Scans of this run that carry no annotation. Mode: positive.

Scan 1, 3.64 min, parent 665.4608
70.0320 Th, 24; 84.0499 Th, 9; 86.0656 Th, 28; 110.0441 Th, 17
116.0440 Th, 6; 120.0543 Th, 21; 129.0771 Th, 33; 136.0512 Th, 26
155.0600 Th, 12; 156.0560 Th, 5; 183.1289 Th, 85; 184.1334 Th, 8
197.1080 Th, 8; 211.1265 Th, 100; 212.1297 Th, 21; 217.1149 Th, 6
226.1037 Th, 8; 229.1390 Th, 32; 230.1408 Th, 5; 244.1141 Th, 10
245.1151 Th, 8; 245.1697 Th, 15; 294.1684 Th, 5; 296.2209 Th, 5
302.1370 Th, 5; 306.2038 Th, 9; 308.1831 Th, 6; 324.2168 Th, 18
326.1981 Th, 12; 342.2292 Th, 64; 343.2312 Th, 17; 421.2778 Th, 6
435.2548 Th, 5; 439.2841 Th, 6; 455.3187 Th, 5; 665.4592 Th, 20

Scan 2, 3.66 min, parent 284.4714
70.0318 Th, 17; 83.0295 Th, 6; 84.0497 Th, 10; 93.0150 Th, 4
110.0435 Th, 100; 111.0482 Th, 9; 112.0587 Th, 10; 120.0312 Th, 4
120.0542 Th, 5; 122.0447 Th, 4; 129.0773 Th, 6; 130.0403 Th, 4
138.0415 Th, 5; 143.0577 Th, 4; 152.0472 Th, 9; 156.0549 Th, 49
157.0580 Th, 6; 162.0809 Th, 9; 166.0396 Th, 10; 167.0687 Th, 4
169.0782 Th, 8; 171.9867 Th, 8; 185.0823 Th, 9; 195.0950 Th, 4
207.1073 Th, 13; 211.1016 Th, 62; 212.1028 Th, 7; 217.0905 Th, 8
228.1294 Th, 24; 231.1068 Th, 4; 235.1036 Th, 35; 236.1048 Th, 5
238.1193 Th, 5; 249.1302 Th, 4; 253.1145 Th, 9; 266.1594 Th, 4

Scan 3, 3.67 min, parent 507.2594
70.0321 Th, 55; 84.0134 Th, 16; 84.0496 Th, 28; 86.0657 Th, 36
102.0261 Th, 15; 104.0252 Th, 29; 110.0439 Th, 72; 115.0599 Th, 26
116.0440 Th, 100; 117.0474 Th, 13; 120.0539 Th, 59; 127.0610 Th, 17
129.0764 Th, 90; 130.0416 Th, 23; 136.0516 Th, 59; 138.0396 Th, 13
155.0639 Th, 13; 156.0564 Th, 17; 169.1121 Th, 32; 175.0691 Th, 37
181.0781 Th, 12; 183.1294 Th, 18; 197.1090 Th, 21; 211.1272 Th, 13
217.1165 Th, 53; 226.1379 Th, 85; 227.0868 Th, 46; 229.1384 Th, 42
231.1081 Th, 41; 235.1004 Th, 13; 244.1497 Th, 27; 245.1114 Th, 23
254.1358 Th, 13; 266.1478 Th, 36; 274.1426 Th, 13; 377.1852 Th, 14

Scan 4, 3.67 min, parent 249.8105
70.0318 Th, 70; 83.0297 Th, 10; 84.0489 Th, 35; 86.0666 Th, 9
93.0155 Th, 14; 95.0302 Th, 12; 98.9482 Th, 6; 110.0437 Th, 100
111.0476 Th, 10; 112.0596 Th, 25; 115.0596 Th, 6; 122.0477 Th, 5
129.0773 Th, 17; 130.9762 Th, 6; 139.0599 Th, 5; 140.0573 Th, 6
148.9902 Th, 13; 156.0535 Th, 13; 157.0877 Th, 9; 159.0707 Th, 9
166.0385 Th, 8; 167.0033 Th, 8; 167.0985 Th, 9; 176.0967 Th, 32
190.0793 Th, 5; 190.1143 Th, 9; 192.0972 Th, 8; 194.1083 Th, 12
195.0962 Th, 9; 209.1198 Th, 6; 221.1206 Th, 8; 229.1400 Th, 7
231.1077 Th, 99; 232.1062 Th, 13; 238.1534 Th, 5; 246.1399 Th, 6

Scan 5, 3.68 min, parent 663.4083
70.0318 Th, 13; 129.0764 Th, 2; 183.1289 Th, 21; 184.1326 Th, 3
197.1102 Th, 3; 211.1270 Th, 6; 225.1070 Th, 2; 229.1383 Th, 100
230.1413 Th, 14; 239.1240 Th, 7; 322.1653 Th, 29; 323.1678 Th, 7
407.2585 Th, 3; 435.2543 Th, 3; 439.2866 Th, 3

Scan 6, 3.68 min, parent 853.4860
70.0318 Th, 7; 86.0658 Th, 4; 120.0546 Th, 4; 129.0764 Th, 4
183.1293 Th, 100; 184.1330 Th, 10; 211.1264 Th, 41; 212.1289 Th, 5
217.1163 Th, 12; 229.1383 Th, 13; 231.1537 Th, 13; 238.1007 Th, 3
266.0999 Th, 35; 267.1040 Th, 4; 296.2223 Th, 4; 324.2180 Th, 21
325.2200 Th, 4; 385.1796 Th, 68; 386.1825 Th, 17; 387.1877 Th, 3
413.1759 Th, 81; 414.1787 Th, 18; 441.3005 Th, 37; 442.3040 Th, 9
482.2364 Th, 9; 483.2382 Th, 4; 510.2320 Th, 36; 511.2351 Th, 11
595.3221 Th, 42; 596.3241 Th, 16; 597.3311 Th, 3; 623.3173 Th, 41
624.3215 Th, 20; 625.3237 Th, 5; 736.4033 Th, 10; 737.4052 Th, 5

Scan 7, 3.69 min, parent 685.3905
70.0315 Th, 2; 84.0503 Th, 1; 86.0658 Th, 2; 110.0433 Th, 2
120.0544 Th, 2; 129.0770 Th, 4; 136.0510 Th, 2; 155.0600 Th, 1
156.0546 Th, 1; 169.1141 Th, 1; 171.0549 Th, 1; 183.1296 Th, 4
189.0685 Th, 1; 197.1096 Th, 1; 211.1256 Th, 2; 226.1365 Th, 1
229.1397 Th, 7; 230.1405 Th, 2; 231.1033 Th, 1; 244.1140 Th, 1
245.1144 Th, 1; 322.1650 Th, 1; 343.1674 Th, 1; 348.1797 Th, 2
360.1812 Th, 1; 429.2422 Th, 4; 430.2425 Th, 1; 439.2885 Th, 1
457.2408 Th, 1; 461.2685 Th, 3; 462.2689 Th, 1; 475.2477 Th, 4
572.3039 Th, 27; 573.3041 Th, 9; 574.3073 Th, 1; 685.3907 Th, 100

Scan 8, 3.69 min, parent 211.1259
70.0319 Th, 20; 71.0349 Th, 3; 82.0205 Th, 7; 83.0290 Th, 12
84.0519 Th, 3; 86.0673 Th, 5; 93.0149 Th, 21; 95.0308 Th, 6
98.0297 Th, 23; 99.0614 Th, 3; 109.0310 Th, 3; 110.0439 Th, 100
111.0440 Th, 4; 114.0647 Th, 10; 121.0137 Th, 4; 125.0458 Th, 5
135.0673 Th, 4; 136.0738 Th, 3; 138.0407 Th, 4; 138.1035 Th, 32
139.1093 Th, 3; 140.0239 Th, 7; 149.0305 Th, 3; 152.0483 Th, 6
153.0430 Th, 13; 154.0506 Th, 22; 155.0544 Th, 4; 155.1310 Th, 5
156.0565 Th, 5; 162.0797 Th, 13; 166.0993 Th, 3; 167.0390 Th, 14
169.0756 Th, 4; 183.1286 Th, 12; 185.0813 Th, 3; 211.1264 Th, 19

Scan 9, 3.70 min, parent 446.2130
70.0319 Th, 25; 72.0474 Th, 9; 84.0128 Th, 8; 84.0492 Th, 12
86.0300 Th, 12; 86.0659 Th, 28; 102.0265 Th, 14; 110.0433 Th, 38
116.0426 Th, 8; 120.0552 Th, 22; 129.0763 Th, 38; 130.0383 Th, 13
132.0777 Th, 7; 136.0518 Th, 21; 156.0536 Th, 19; 159.0715 Th, 8
169.1141 Th, 8; 176.0889 Th, 9; 183.1313 Th, 13; 186.0708 Th, 13
201.1060 Th, 7; 211.1253 Th, 11; 229.1383 Th, 15; 231.1104 Th, 11
274.0876 Th, 8; 283.0940 Th, 16; 317.1279 Th, 100; 318.1333 Th, 12
318.1546 Th, 12; 326.1328 Th, 11; 373.6711 Th, 20; 374.1754 Th, 11
391.6870 Th, 13; 396.6772 Th, 39; 397.1774 Th, 37; 446.2107 Th, 28

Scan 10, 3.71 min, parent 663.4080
70.0315 Th, 16; 84.0504 Th, 2; 86.0658 Th, 4; 110.0437 Th, 3
120.0544 Th, 3; 129.0768 Th, 6; 136.0507 Th, 3; 183.1288 Th, 24
184.1317 Th, 4; 197.1095 Th, 4; 211.1260 Th, 5; 225.1073 Th, 3
229.1380 Th, 100; 230.1415 Th, 15; 239.1226 Th, 7; 322.1650 Th, 27
323.1696 Th, 5; 342.2294 Th, 2; 407.2551 Th, 4; 435.2531 Th, 3
439.2846 Th, 4

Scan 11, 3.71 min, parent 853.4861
70.0319 Th, 12; 86.0658 Th, 9; 129.0772 Th, 6; 155.0589 Th, 6
183.1293 Th, 100; 184.1322 Th, 8; 211.1261 Th, 50; 212.1275 Th, 9
217.1174 Th, 16; 229.1375 Th, 25; 231.1554 Th, 18; 245.1129 Th, 7
266.1000 Th, 27; 268.1510 Th, 9; 324.2165 Th, 30; 325.2205 Th, 7
385.1788 Th, 52; 386.1812 Th, 15; 387.2324 Th, 13; 413.1755 Th, 53
414.1769 Th, 14; 419.2236 Th, 10; 439.2854 Th, 6; 441.3022 Th, 46
442.3070 Th, 12; 482.2359 Th, 7; 484.2882 Th, 7; 510.2333 Th, 23
511.2304 Th, 7; 512.2809 Th, 8; 595.3220 Th, 21; 597.3703 Th, 6
623.3158 Th, 25; 624.3203 Th, 12; 625.3697 Th, 12; 736.4047 Th, 8

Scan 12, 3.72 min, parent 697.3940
70.0319 Th, 19; 86.0651 Th, 19; 110.0436 Th, 7; 116.0444 Th, 14
120.0537 Th, 13; 129.0765 Th, 12; 136.0516 Th, 4; 155.0594 Th, 3
156.0532 Th, 3; 170.0389 Th, 3; 171.0536 Th, 3; 183.1292 Th, 100
184.1319 Th, 12; 211.1262 Th, 60; 212.1292 Th, 6; 217.1154 Th, 3
226.1001 Th, 4; 229.1375 Th, 18; 231.0979 Th, 4; 244.1113 Th, 3
245.1127 Th, 3; 257.1137 Th, 4; 324.2149 Th, 5; 326.1963 Th, 21
327.1996 Th, 5; 344.1838 Th, 5; 356.1544 Th, 5; 372.1837 Th, 14
373.1874 Th, 7; 376.2159 Th, 4; 439.2817 Th, 3; 441.2460 Th, 8
469.2396 Th, 34; 470.2428 Th, 9; 554.3288 Th, 6; 582.3303 Th, 3

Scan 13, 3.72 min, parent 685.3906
70.0322 Th, 11; 84.0495 Th, 11; 86.0646 Th, 14; 110.0435 Th, 14
120.0532 Th, 23; 127.0588 Th, 8; 129.0770 Th, 25; 136.0503 Th, 12
155.0601 Th, 6; 156.0524 Th, 7; 169.0777 Th, 7; 169.1134 Th, 8
170.0391 Th, 7; 171.0549 Th, 10; 181.0769 Th, 5; 183.1283 Th, 11
187.0514 Th, 6; 197.1103 Th, 8; 211.1268 Th, 12; 215.1243 Th, 5
217.1155 Th, 7; 226.1011 Th, 9; 226.1375 Th, 5; 227.0875 Th, 5
229.1380 Th, 21; 244.1120 Th, 8; 244.1495 Th, 5; 245.1121 Th, 8
263.1256 Th, 7; 326.1934 Th, 7; 360.1871 Th, 6; 461.2646 Th, 5
572.3054 Th, 38; 573.3101 Th, 11; 622.0271 Th, 6; 685.3904 Th, 100

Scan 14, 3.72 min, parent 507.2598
70.0312 Th, 47; 84.0144 Th, 16; 84.0499 Th, 37; 86.0654 Th, 23
102.0259 Th, 19; 104.0236 Th, 22; 110.0426 Th, 52; 116.0438 Th, 100
120.0541 Th, 38; 129.0761 Th, 72; 130.0426 Th, 15; 136.0509 Th, 68
156.0551 Th, 13; 169.1127 Th, 36; 170.0383 Th, 27; 175.0693 Th, 53
183.1278 Th, 22; 184.0561 Th, 14; 211.1263 Th, 12; 217.1159 Th, 34
226.1029 Th, 12; 226.1376 Th, 60; 227.0862 Th, 33; 229.1380 Th, 36
231.1054 Th, 35; 235.1062 Th, 11; 244.1125 Th, 11; 244.1497 Th, 24
245.1107 Th, 24; 263.1207 Th, 13; 266.1480 Th, 20; 326.1553 Th, 11
368.1668 Th, 12; 377.1866 Th, 13; 395.1954 Th, 12; 498.2500 Th, 11

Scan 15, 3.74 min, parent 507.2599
70.0317 Th, 66; 84.0131 Th, 19; 84.0501 Th, 29; 86.0654 Th, 33
102.0252 Th, 14; 104.0247 Th, 20; 110.0438 Th, 63; 115.0593 Th, 22
116.0437 Th, 85; 120.0536 Th, 52; 127.0611 Th, 17; 129.0771 Th, 100
130.0421 Th, 32; 136.0509 Th, 61; 155.0662 Th, 12; 156.0549 Th, 13
159.0683 Th, 15; 169.1125 Th, 28; 170.0385 Th, 21; 175.0696 Th, 41
181.1121 Th, 12; 197.1106 Th, 15; 203.0689 Th, 11; 211.1271 Th, 17
217.1168 Th, 30; 226.1385 Th, 57; 227.0876 Th, 38; 227.1424 Th, 13
229.1386 Th, 26; 231.1080 Th, 33; 233.1127 Th, 11; 244.1505 Th, 22
245.1136 Th, 23; 254.1355 Th, 14; 266.1473 Th, 26; 345.1923 Th, 17

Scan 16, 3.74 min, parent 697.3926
70.0317 Th, 24; 84.0489 Th, 8; 86.0293 Th, 5; 86.0656 Th, 30
110.0439 Th, 11; 115.0601 Th, 6; 116.0430 Th, 6; 120.0548 Th, 29
127.0603 Th, 6; 129.0764 Th, 29; 136.0514 Th, 8; 155.0573 Th, 11
159.0694 Th, 8; 169.1106 Th, 7; 171.0551 Th, 6; 177.0826 Th, 6
183.1293 Th, 100; 184.1318 Th, 14; 189.0670 Th, 6; 211.1268 Th, 52
212.1288 Th, 9; 217.1163 Th, 9; 226.1012 Th, 6; 226.1389 Th, 7
229.1384 Th, 34; 244.1146 Th, 10; 245.1135 Th, 7; 263.1264 Th, 10
326.1977 Th, 16; 344.1882 Th, 7; 372.1853 Th, 8; 373.1833 Th, 7
428.2091 Th, 6; 441.2380 Th, 6; 469.2375 Th, 28; 470.2457 Th, 5

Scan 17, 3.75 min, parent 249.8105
70.0312 Th, 63; 71.0329 Th, 7; 83.0286 Th, 9; 84.0483 Th, 24
86.0664 Th, 12; 93.0148 Th, 7; 95.0313 Th, 6; 109.0358 Th, 8
110.0436 Th, 100; 111.0443 Th, 5; 112.0596 Th, 16; 115.0606 Th, 11
120.0535 Th, 11; 123.0615 Th, 6; 129.0775 Th, 22; 130.9763 Th, 7
140.0556 Th, 6; 148.9889 Th, 10; 149.0842 Th, 8; 150.0323 Th, 7
156.0543 Th, 14; 157.0821 Th, 8; 162.0817 Th, 12; 166.1107 Th, 5
167.0959 Th, 12; 176.0961 Th, 20; 183.1256 Th, 7; 191.0046 Th, 6
205.1529 Th, 10; 209.1228 Th, 6; 226.1494 Th, 5; 229.1410 Th, 7
231.1082 Th, 77; 237.1249 Th, 6; 238.1519 Th, 10; 247.2272 Th, 7

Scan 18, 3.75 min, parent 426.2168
70.0313 Th, 38; 84.0117 Th, 14; 84.0493 Th, 31; 86.0655 Th, 26
110.0435 Th, 100; 112.0595 Th, 13; 116.0427 Th, 12; 120.0544 Th, 55
127.0627 Th, 10; 129.0770 Th, 68; 130.0408 Th, 11; 132.0537 Th, 13
136.0521 Th, 15; 156.0550 Th, 41; 159.0685 Th, 14; 166.0407 Th, 10
167.0588 Th, 11; 173.1060 Th, 13; 183.1309 Th, 19; 185.0810 Th, 12
186.1046 Th, 12; 195.0685 Th, 17; 207.1076 Th, 20; 211.1270 Th, 20
227.0887 Th, 12; 228.1263 Th, 12; 231.1100 Th, 44; 232.1109 Th, 10
235.1039 Th, 29; 244.1152 Th, 13; 253.1144 Th, 15; 266.1489 Th, 15
271.1667 Th, 13; 286.1451 Th, 13; 365.1987 Th, 11; 379.1153 Th, 25

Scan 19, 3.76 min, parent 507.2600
70.0319 Th, 66; 84.0139 Th, 18; 84.0502 Th, 35; 86.0661 Th, 33
102.0266 Th, 20; 104.0241 Th, 20; 110.0441 Th, 62; 115.0593 Th, 16
116.0437 Th, 100; 120.0547 Th, 58; 127.0628 Th, 14; 129.0768 Th, 83
130.0411 Th, 23; 130.0804 Th, 14; 136.0514 Th, 72; 137.0542 Th, 12
156.0547 Th, 16; 169.1137 Th, 22; 170.0404 Th, 13; 175.0693 Th, 27
183.1301 Th, 19; 195.0697 Th, 12; 197.1101 Th, 14; 203.0678 Th, 16
211.1261 Th, 12; 217.1168 Th, 31; 226.1393 Th, 57; 227.0864 Th, 51
229.1375 Th, 23; 231.1087 Th, 34; 244.1506 Th, 24; 245.1122 Th, 13
254.1360 Th, 12; 266.1480 Th, 16; 281.1353 Th, 19; 371.2032 Th, 15

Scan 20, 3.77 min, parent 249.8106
70.0318 Th, 40; 84.0500 Th, 22; 86.0656 Th, 15; 93.0132 Th, 8
95.0322 Th, 7; 98.9448 Th, 5; 110.0432 Th, 100; 112.0581 Th, 20
115.0608 Th, 6; 124.0631 Th, 7; 129.0783 Th, 12; 130.9757 Th, 13
136.0544 Th, 9; 137.0490 Th, 5; 148.9884 Th, 20; 156.0543 Th, 9
159.0689 Th, 6; 162.0735 Th, 8; 166.1175 Th, 5; 166.9977 Th, 8
167.0969 Th, 6; 176.0977 Th, 30; 183.1289 Th, 6; 191.0038 Th, 5
194.1067 Th, 9; 195.0956 Th, 15; 205.1461 Th, 11; 226.1394 Th, 5
229.1367 Th, 11; 231.1084 Th, 57; 232.1101 Th, 9; 235.1036 Th, 5
237.1165 Th, 5; 238.1528 Th, 9; 247.2321 Th, 5; 248.0918 Th, 6

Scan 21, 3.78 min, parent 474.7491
70.0313 Th, 52; 84.0129 Th, 15; 84.0495 Th, 49; 86.0656 Th, 36
110.0431 Th, 75; 115.0584 Th, 23; 116.0440 Th, 71; 117.0454 Th, 14
120.0534 Th, 40; 127.0603 Th, 11; 129.0775 Th, 100; 130.0378 Th, 16
130.0797 Th, 12; 136.0511 Th, 60; 141.0785 Th, 17; 155.0639 Th, 13
157.0849 Th, 12; 169.1131 Th, 16; 171.0553 Th, 18; 175.0966 Th, 13
181.0767 Th, 13; 183.1297 Th, 15; 197.1071 Th, 14; 198.1071 Th, 12
211.1300 Th, 17; 217.1175 Th, 23; 218.1363 Th, 16; 226.1379 Th, 58
227.0862 Th, 28; 229.1396 Th, 23; 231.1062 Th, 30; 240.1196 Th, 13
245.1140 Th, 15; 251.1395 Th, 12; 263.1273 Th, 12; 266.1471 Th, 19

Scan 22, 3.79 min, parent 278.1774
84.0495 Th, 6; 91.0241 Th, 46; 92.0275 Th, 3; 103.0257 Th, 5
105.0417 Th, 50; 106.0448 Th, 5; 115.0271 Th, 15; 117.0430 Th, 64
118.0465 Th, 7; 128.0367 Th, 4; 129.0444 Th, 25; 141.0458 Th, 10
153.0470 Th, 5; 155.0630 Th, 38; 156.0659 Th, 5; 178.0573 Th, 33
179.0646 Th, 35; 180.0679 Th, 4; 190.0581 Th, 9; 191.0661 Th, 100
192.0720 Th, 27; 193.0809 Th, 15; 202.0607 Th, 3; 203.0673 Th, 37
204.0743 Th, 35; 205.0827 Th, 55; 206.0865 Th, 8; 207.0976 Th, 3
216.0762 Th, 3; 217.0836 Th, 14; 218.0917 Th, 69; 219.0947 Th, 12
231.1012 Th, 5; 233.1164 Th, 61; 234.1201 Th, 9; 278.1775 Th, 25

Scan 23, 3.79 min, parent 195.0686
69.0106 Th, 3; 83.0289 Th, 7; 98.0299 Th, 2; 109.0120 Th, 5
110.0437 Th, 22; 123.0167 Th, 15; 138.0417 Th, 100; 139.0444 Th, 3
154.0509 Th, 3; 195.0687 Th, 24

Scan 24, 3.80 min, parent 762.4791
70.0319 Th, 13; 86.0653 Th, 10; 110.0435 Th, 3; 120.0548 Th, 7
129.0782 Th, 6; 136.0506 Th, 4; 147.0523 Th, 2; 155.0579 Th, 2
156.0518 Th, 3; 183.0947 Th, 3; 183.1286 Th, 54; 184.1339 Th, 5
187.0868 Th, 2; 197.1110 Th, 4; 211.1271 Th, 14; 212.1283 Th, 3
227.0862 Th, 3; 229.1384 Th, 100; 230.1424 Th, 18; 244.1154 Th, 3
245.1154 Th, 2; 263.1245 Th, 3; 296.2230 Th, 3; 324.1813 Th, 9
324.2158 Th, 3; 325.1818 Th, 4; 342.2312 Th, 3; 393.2412 Th, 12
394.2394 Th, 3; 421.2379 Th, 35; 422.2422 Th, 8; 439.2847 Th, 10
440.2916 Th, 3; 506.3299 Th, 7; 507.3345 Th, 4; 534.3276 Th, 8

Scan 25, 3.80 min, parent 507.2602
70.0314 Th, 33; 84.0156 Th, 13; 84.0495 Th, 26; 86.0663 Th, 20
102.0262 Th, 12; 104.0266 Th, 9; 110.0433 Th, 46; 116.0438 Th, 100
120.0542 Th, 37; 127.0613 Th, 14; 129.0776 Th, 83; 130.0415 Th, 22
136.0507 Th, 53; 155.0584 Th, 13; 156.0540 Th, 9; 169.1126 Th, 31
170.0398 Th, 13; 175.0686 Th, 35; 183.1301 Th, 27; 195.0688 Th, 12
195.0910 Th, 10; 197.1082 Th, 11; 201.1019 Th, 9; 211.1271 Th, 10
217.1143 Th, 19; 226.1376 Th, 45; 227.0862 Th, 35; 229.1364 Th, 18
231.1075 Th, 23; 235.1019 Th, 9; 244.1486 Th, 13; 245.1138 Th, 14
246.1182 Th, 9; 266.1483 Th, 17; 278.1770 Th, 9; 345.1940 Th, 17

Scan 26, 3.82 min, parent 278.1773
84.0492 Th, 7; 91.0241 Th, 49; 92.0281 Th, 3; 103.0257 Th, 6
105.0415 Th, 58; 106.0450 Th, 5; 115.0274 Th, 15; 117.0430 Th, 63
118.0464 Th, 7; 128.0359 Th, 4; 129.0443 Th, 24; 141.0465 Th, 11
153.0466 Th, 5; 155.0628 Th, 37; 156.0663 Th, 4; 165.0493 Th, 4
178.0575 Th, 35; 179.0649 Th, 37; 180.0693 Th, 5; 190.0584 Th, 9
191.0663 Th, 100; 192.0719 Th, 27; 193.0816 Th, 18; 202.0596 Th, 4
203.0675 Th, 38; 204.0747 Th, 38; 205.0827 Th, 55; 206.0860 Th, 8
216.0754 Th, 3; 217.0844 Th, 15; 218.0916 Th, 67; 219.0945 Th, 12
231.1012 Th, 4; 233.1162 Th, 57; 234.1197 Th, 8; 278.1768 Th, 23

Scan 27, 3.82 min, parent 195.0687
70.0316 Th, 3; 83.0289 Th, 6; 98.0315 Th, 3; 109.0115 Th, 4
110.0437 Th, 29; 123.0163 Th, 18; 124.0867 Th, 2; 138.0416 Th, 100
139.0445 Th, 3; 154.0506 Th, 3; 195.0690 Th, 28

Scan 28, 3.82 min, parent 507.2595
70.0312 Th, 67; 84.0502 Th, 30; 86.0656 Th, 42; 102.0265 Th, 25
104.0246 Th, 19; 110.0436 Th, 79; 115.0586 Th, 13; 116.0434 Th, 96
120.0545 Th, 52; 129.0774 Th, 100; 130.0427 Th, 23; 136.0512 Th, 66
147.0897 Th, 18; 155.0668 Th, 15; 169.1117 Th, 35; 171.0543 Th, 14
175.0698 Th, 41; 197.1094 Th, 18; 203.0685 Th, 14; 209.0728 Th, 26
211.1268 Th, 12; 217.1151 Th, 29; 226.1390 Th, 79; 227.0868 Th, 54
227.1387 Th, 13; 229.1385 Th, 19; 231.1086 Th, 32; 233.1142 Th, 18
240.1202 Th, 14; 244.1131 Th, 15; 244.1518 Th, 21; 245.1138 Th, 19
261.1107 Th, 15; 266.1479 Th, 20; 504.2601 Th, 23; 505.2655 Th, 29

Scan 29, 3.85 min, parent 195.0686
69.0114 Th, 3; 83.0292 Th, 7; 109.0119 Th, 4; 110.0437 Th, 28
123.0171 Th, 12; 130.0399 Th, 3; 138.0418 Th, 100; 139.0444 Th, 4
154.0515 Th, 2; 195.0685 Th, 26

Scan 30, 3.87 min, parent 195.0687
69.0102 Th, 2; 70.0312 Th, 2; 83.0288 Th, 9; 98.0300 Th, 2
109.0119 Th, 5; 110.0432 Th, 31; 111.0276 Th, 3; 123.0167 Th, 16
138.0418 Th, 100; 139.0455 Th, 3; 154.0489 Th, 3; 195.0685 Th, 24

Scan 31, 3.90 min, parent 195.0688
69.0102 Th, 2; 70.0322 Th, 3; 83.0290 Th, 10; 98.0310 Th, 3
109.0122 Th, 4; 110.0437 Th, 28; 123.0163 Th, 17; 138.0417 Th, 100
139.0443 Th, 4; 154.0500 Th, 3; 195.0684 Th, 23

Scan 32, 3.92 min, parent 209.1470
69.0107 Th, 3; 70.0313 Th, 3; 81.0133 Th, 2; 82.0210 Th, 16
125.0816 Th, 100; 126.0851 Th, 3; 138.1027 Th, 2; 149.0843 Th, 3
154.0515 Th, 3; 167.0959 Th, 14; 179.0986 Th, 2; 191.1337 Th, 2
209.1469 Th, 15

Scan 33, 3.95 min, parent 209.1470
69.0118 Th, 3; 70.0325 Th, 3; 81.0130 Th, 2; 82.0208 Th, 15
98.0312 Th, 3; 110.0429 Th, 2; 125.0814 Th, 100; 126.0845 Th, 6
138.1027 Th, 3; 149.0844 Th, 2; 154.0507 Th, 5; 167.0963 Th, 11
209.1468 Th, 14

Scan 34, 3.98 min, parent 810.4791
70.0319 Th, 11; 86.0662 Th, 7; 129.0754 Th, 2; 183.1291 Th, 48
184.1335 Th, 6; 211.1268 Th, 9; 229.1385 Th, 100; 230.1419 Th, 15
344.1858 Th, 4; 372.1831 Th, 15; 373.1856 Th, 3; 439.2853 Th, 13
440.2899 Th, 4; 441.2446 Th, 7; 442.2473 Th, 2; 469.2395 Th, 29
470.2433 Th, 8; 471.2442 Th, 2; 554.3292 Th, 6; 555.3319 Th, 3
582.3267 Th, 8; 583.3267 Th, 3

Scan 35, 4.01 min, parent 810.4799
70.0318 Th, 8; 86.0646 Th, 6; 110.0435 Th, 2; 120.0551 Th, 2
129.0772 Th, 3; 155.0592 Th, 2; 183.1291 Th, 40; 184.1318 Th, 6
211.1265 Th, 13; 212.1304 Th, 3; 229.1381 Th, 100; 230.1424 Th, 13
296.2242 Th, 3; 341.1763 Th, 3; 344.1900 Th, 5; 372.1838 Th, 11
373.1816 Th, 3; 439.2869 Th, 13; 440.2884 Th, 4; 441.2442 Th, 6
469.2386 Th, 24; 470.2418 Th, 9; 554.3328 Th, 5; 582.3240 Th, 8
583.3239 Th, 5

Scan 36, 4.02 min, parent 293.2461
70.0312 Th, 4; 84.0495 Th, 8; 86.0665 Th, 3; 105.0389 Th, 2
110.0445 Th, 15; 111.0450 Th, 2; 115.0585 Th, 2; 116.0438 Th, 2
120.0553 Th, 6; 129.0761 Th, 9; 135.0680 Th, 4; 136.0755 Th, 15
150.0924 Th, 6; 151.1006 Th, 44; 152.1027 Th, 7; 167.0658 Th, 2
178.1276 Th, 2; 185.0822 Th, 3; 193.1509 Th, 100; 194.1533 Th, 13
195.1554 Th, 2; 205.1220 Th, 2; 231.1109 Th, 3; 293.2457 Th, 12

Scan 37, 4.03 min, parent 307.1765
70.0327 Th, 26; 81.0371 Th, 11; 83.0288 Th, 8; 84.0130 Th, 8
84.0503 Th, 34; 91.0247 Th, 7; 98.9461 Th, 9; 103.0245 Th, 6
110.0427 Th, 63; 111.0465 Th, 6; 112.0584 Th, 13; 113.0419 Th, 7
115.0616 Th, 5; 116.9579 Th, 6; 120.0530 Th, 11; 121.0001 Th, 12
129.0780 Th, 21; 136.0550 Th, 9; 138.0432 Th, 7; 140.0567 Th, 10
155.0683 Th, 7; 156.0562 Th, 10; 157.0863 Th, 6; 162.0318 Th, 5
162.0793 Th, 7; 170.0380 Th, 7; 175.0995 Th, 6; 176.1031 Th, 12
183.1293 Th, 6; 195.0715 Th, 5; 195.0936 Th, 6; 211.1269 Th, 9
231.1064 Th, 32; 238.1535 Th, 6; 305.2404 Th, 7; 307.1760 Th, 100

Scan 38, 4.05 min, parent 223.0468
83.0288 Th, 5; 86.0656 Th, 5; 93.0143 Th, 9; 98.9477 Th, 7
110.0426 Th, 13; 115.0310 Th, 5; 120.0555 Th, 5; 123.0543 Th, 5
149.0201 Th, 6; 150.9970 Th, 6; 169.0117 Th, 12; 176.0988 Th, 5
180.9616 Th, 7; 189.0019 Th, 8; 190.9825 Th, 64; 191.9816 Th, 6
192.9829 Th, 9; 196.9570 Th, 7; 207.0143 Th, 61; 208.0134 Th, 7
208.9932 Th, 100; 209.9945 Th, 11; 210.9936 Th, 10; 214.9676 Th, 5

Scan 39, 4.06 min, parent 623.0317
125.9658 Th, 4; 269.9231 Th, 6; 274.9186 Th, 5; 287.9347 Th, 5
289.9304 Th, 8; 290.9165 Th, 5; 291.9262 Th, 4; 311.9356 Th, 3
329.9481 Th, 5; 331.9439 Th, 14; 333.9409 Th, 4; 351.9510 Th, 10
353.9461 Th, 6; 371.9604 Th, 3; 373.9574 Th, 4; 391.9689 Th, 4
393.9636 Th, 27; 395.9600 Th, 4; 413.9698 Th, 16; 415.9653 Th, 14
455.9827 Th, 23; 457.9799 Th, 8; 475.9899 Th, 22; 477.9853 Th, 42
540.0037 Th, 100; 541.0050 Th, 9; 558.0153 Th, 33; 623.0308 Th, 80

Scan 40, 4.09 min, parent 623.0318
125.9655 Th, 5; 269.9235 Th, 5; 287.9335 Th, 5; 289.9315 Th, 8
290.9152 Th, 6; 291.9265 Th, 4; 309.9385 Th, 4; 311.9356 Th, 4
329.9480 Th, 5; 331.9431 Th, 14; 333.9399 Th, 4; 349.9556 Th, 3
351.9527 Th, 10; 352.9366 Th, 3; 353.9470 Th, 5; 371.9601 Th, 4
373.9558 Th, 5; 391.9664 Th, 4; 393.9640 Th, 26; 395.9605 Th, 4
413.9694 Th, 15; 415.9668 Th, 13; 455.9823 Th, 22; 457.9787 Th, 6
475.9895 Th, 25; 477.9852 Th, 41; 540.0038 Th, 100; 541.0056 Th, 9
558.0143 Th, 35; 623.0317 Th, 74

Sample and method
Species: Paenibacillus
Acquired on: impact HD
Time: 48 h
Material: bacterial culture extract
Medium: Nutrient Broth
Project: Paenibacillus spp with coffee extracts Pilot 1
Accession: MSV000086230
